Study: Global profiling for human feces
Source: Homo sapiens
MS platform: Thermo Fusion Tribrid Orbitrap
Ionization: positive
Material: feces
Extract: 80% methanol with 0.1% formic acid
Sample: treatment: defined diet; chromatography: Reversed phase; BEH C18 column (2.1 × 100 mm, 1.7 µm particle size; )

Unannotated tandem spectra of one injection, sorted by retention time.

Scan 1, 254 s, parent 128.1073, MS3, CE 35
55.3167 (65%) | 59.0740 (69%) | 61.9502 (64%) | 66.3959 (80%) | 69.8832 (67%) | 70.7050 (84%) | 74.4306 (73%) | 74.7197 (83%) | 76.6276 (71%) | 77.9965 (82%) | 81.5050 (72%) | 87.6267 (68%) | 92.0777 (69%) | 92.3197 (68%) | 92.9659 (78%) | 93.2063 (72%) | 97.5506 (75%) | 98.8397 (87%) | 102.3721 (100%) | 103.0999 (78%) | 103.1313 (71%) | 105.1744 (79%) | 107.9966 (73%) | 115.9488 (78%) | 116.4527 (81%) | 119.2651 (66%)

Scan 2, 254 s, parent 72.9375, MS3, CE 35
50.0665 (16%) | 55.9349 (45%) | 64.4731 (17%) | 72.9374 (100%)

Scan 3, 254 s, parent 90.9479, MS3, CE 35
64.4873 (100%) | 82.7241 (80%)

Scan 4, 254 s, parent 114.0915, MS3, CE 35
62.1569 (100%) | 80.4224 (86%) | 94.7587 (86%)

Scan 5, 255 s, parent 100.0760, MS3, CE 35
56.0498 (47%) | 57.1564 (8%) | 64.8086 (8%) | 67.5162 (8%) | 73.6129 (9%) | 79.4226 (7%) | 100.0759 (100%)

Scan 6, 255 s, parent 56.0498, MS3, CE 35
52.7853 (33%) | 56.0499 (100%)

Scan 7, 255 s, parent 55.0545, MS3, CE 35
54.0861 (87%) | 55.1703 (100%)

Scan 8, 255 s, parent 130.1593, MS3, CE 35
57.0703 (100%)

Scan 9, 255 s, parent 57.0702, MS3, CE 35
51.8709 (84%) | 54.1404 (88%) | 55.3087 (100%)

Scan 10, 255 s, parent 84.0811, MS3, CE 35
55.0544 (6%) | 56.0497 (42%) | 67.0545 (2%) | 82.0653 (9%) | 84.0810 (100%)

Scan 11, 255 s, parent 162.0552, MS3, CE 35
56.1956 (26%) | 68.1644 (24%) | 162.0555 (100%)

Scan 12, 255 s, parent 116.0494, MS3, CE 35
63.0233 (12%) | 71.7741 (12%) | 77.9818 (9%) | 89.0387 (100%) | 116.0493 (81%)

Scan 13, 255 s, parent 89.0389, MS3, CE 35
62.5510 (27%) | 63.0234 (76%) | 85.0822 (30%) | 89.0391 (100%)

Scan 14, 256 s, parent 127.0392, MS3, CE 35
53.0389 (11%) | 55.0179 (3%) | 56.5927 (3%) | 86.2099 (3%) | 109.0292 (8%) | 127.0389 (100%)

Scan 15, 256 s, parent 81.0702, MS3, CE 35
53.0390 (100%) | 79.0544 (66%) | 81.0700 (39%)

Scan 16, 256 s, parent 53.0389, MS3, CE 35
50.9197 (56%) | 51.0235 (100%) | 53.0391 (66%)

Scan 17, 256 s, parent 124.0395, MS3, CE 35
53.0388 (4%) | 78.0342 (28%) | 80.0496 (50%) | 96.0444 (11%) | 124.0392 (100%)

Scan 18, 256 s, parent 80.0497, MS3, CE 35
53.0387 (15%) | 80.0496 (100%)

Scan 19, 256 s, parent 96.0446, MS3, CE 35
68.0496 (14%) | 69.8115 (5%) | 78.0339 (19%) | 93.1998 (4%) | 96.0445 (100%)

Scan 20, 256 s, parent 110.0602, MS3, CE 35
68.5519 (24%) | 110.0603 (100%)

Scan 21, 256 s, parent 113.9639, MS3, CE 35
50.8434 (11%) | 50.9582 (10%) | 52.4733 (11%) | 54.1036 (11%) | 57.7505 (13%) | 61.9714 (12%) | 62.1760 (14%) | 65.7269 (12%) | 71.1551 (11%) | 71.3668 (11%) | 72.9375 (100%) | 75.5831 (13%) | 81.6009 (12%) | 83.0636 (13%) | 84.2580 (14%) | 88.3476 (12%) | 94.5357 (11%) | 98.3366 (14%) | 99.1798 (11%) | 99.9372 (11%) | 106.9665 (15%) | 108.1751 (12%)

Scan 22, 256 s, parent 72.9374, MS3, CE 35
51.5148 (35%) | 55.9347 (38%) | 72.9378 (100%)

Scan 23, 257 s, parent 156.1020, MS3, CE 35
97.4573 (66%) | 148.1753 (100%)

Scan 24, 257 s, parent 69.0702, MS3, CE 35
50.2912 (46%) | 50.8622 (44%) | 51.0234 (100%) | 51.4484 (52%) | 51.4767 (47%) | 52.2868 (64%) | 52.6324 (62%) | 53.0267 (59%) | 53.5193 (66%) | 58.2299 (55%) | 60.0889 (57%) | 60.6613 (56%) | 61.6700 (60%) | 61.9203 (53%) | 62.2510 (50%) | 65.0169 (63%)

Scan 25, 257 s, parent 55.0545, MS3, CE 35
51.0233 (100%)

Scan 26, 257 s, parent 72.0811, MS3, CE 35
55.0546 (22%) | 56.0499 (16%) | 57.0574 (31%) | 63.3991 (6%) | 70.0653 (19%) | 72.0811 (100%)

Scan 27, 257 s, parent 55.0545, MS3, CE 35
50.1294 (100%) | 51.3684 (100%)

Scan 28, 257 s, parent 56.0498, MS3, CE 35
50.5244 (67%) | 50.6128 (89%) | 52.7766 (88%) | 52.8239 (74%) | 54.1320 (69%) | 56.0499 (100%)

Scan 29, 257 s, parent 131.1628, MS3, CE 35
52.3583 (81%) | 77.1954 (85%) | 78.0170 (73%) | 84.0550 (92%) | 100.1491 (100%) | 108.5465 (97%) | 123.9753 (76%)

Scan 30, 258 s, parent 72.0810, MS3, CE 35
50.8769 (51%) | 58.1928 (48%) | 59.6545 (39%) | 72.0813 (100%)

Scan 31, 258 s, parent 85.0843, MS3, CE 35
56.5026 (44%) | 77.5956 (39%) | 85.0847 (100%)

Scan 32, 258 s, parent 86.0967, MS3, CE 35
65.7099 (91%) | 68.7602 (97%) | 86.0973 (100%)

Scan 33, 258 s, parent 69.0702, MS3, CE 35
50.1259 (80%) | 50.2161 (100%) | 50.7682 (73%) | 50.7959 (77%) | 51.3415 (71%) | 58.5190 (81%) | 60.4677 (85%) | 62.7225 (91%) | 64.4772 (100%)

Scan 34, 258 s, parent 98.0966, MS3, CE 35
54.0459 (16%) | 55.0545 (15%) | 70.0654 (51%) | 94.2245 (18%) | 98.0964 (100%)

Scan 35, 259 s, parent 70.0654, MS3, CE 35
56.5445 (93%) | 57.4603 (90%) | 70.0654 (100%)

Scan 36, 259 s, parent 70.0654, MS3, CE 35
50.7869 (26%) | 50.8315 (25%) | 51.0589 (27%) | 51.0639 (25%) | 51.2255 (23%) | 51.9313 (29%) | 53.8471 (26%) | 58.0529 (27%) | 60.2989 (28%) | 63.2785 (29%) | 63.3831 (24%) | 65.7584 (34%) | 67.6822 (26%) | 70.0654 (100%)

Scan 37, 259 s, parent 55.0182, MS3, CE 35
51.8498 (100%)

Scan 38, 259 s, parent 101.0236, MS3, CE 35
50.9551 (77%) | 54.6537 (92%) | 56.8443 (77%) | 58.3620 (74%) | 58.6591 (83%) | 60.2456 (76%) | 60.3303 (86%) | 61.6936 (89%) | 63.2983 (83%) | 66.0116 (64%) | 75.1146 (85%) | 76.8343 (100%) | 80.4326 (96%) | 81.5241 (78%) | 91.3019 (94%) | 98.4467 (91%) | 99.3243 (73%)

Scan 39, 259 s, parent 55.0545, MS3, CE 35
50.0797 (94%) | 50.2056 (88%) | 51.8469 (100%)

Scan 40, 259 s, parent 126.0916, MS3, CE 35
55.0544 (100%) | 61.2931 (12%) | 74.8370 (11%) | 81.2613 (13%)
